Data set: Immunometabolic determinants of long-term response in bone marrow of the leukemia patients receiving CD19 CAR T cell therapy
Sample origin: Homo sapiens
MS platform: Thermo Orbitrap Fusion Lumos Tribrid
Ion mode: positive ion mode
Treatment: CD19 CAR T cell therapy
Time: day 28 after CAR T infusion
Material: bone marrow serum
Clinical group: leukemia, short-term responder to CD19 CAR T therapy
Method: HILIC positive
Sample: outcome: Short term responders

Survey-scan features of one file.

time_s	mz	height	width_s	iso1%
201	745.5577	3.1e5	15	-
201	235.1190	2.3e5	19	-
202	730.5383	2.0e6	16	43
202	191.0815	2.7e5	44	-
202	270.2428	1.8e5	10	-
202	97.0760	9.9e5	27	-
202	680.4804	1.9e5	12	-
202	363.1803	1.9e5	40	-
202	146.0601	1.8e5	32	-
202	126.0913	1.6e5	22	-
202	345.2273	1.6e5	27	-
203	144.9821	1.1e6	5	-
203	133.0760	2.5e5	21	-
203	173.1325	2.2e5	42	-
203	140.1070	1.7e5	31	-
203	149.0709	9.0e5	111	-
204	352.3210	5.3e5	43	-
204	398.3266	3.8e5	76	-
204	769.5572	1.8e5	12	55
204	766.5363	2.2e5	14	52
204	242.2117	2.0e5	41	-
205	705.5254	2.4e5	12	-
205	300.2019	2.0e5	15	-
206	248.2221	6.5e5	10	-
206	148.0604	3.1e5	50	-
206	274.2741	3.1e5	44	-
206	123.1168	1.7e5	36	-
207	151.0614	1.2e6	8	9
207	163.0502	2.0e5	12	-
207	200.9967	2.0e5	3	-
207	174.0743	1.7e5	24	-
207	221.1368	1.6e5	34	-
207	137.0458	6.2e5	14	-
207	196.1445	2.3e5	55	-
207	247.0884	2.0e5	43	-
208	144.9822	1.2e6	36	-
208	140.0818	3.0e5	12	-
208	271.0954	2.0e5	24	-
208	178.1227	1.8e5	25	-
208	264.1807	1.7e5	23	-
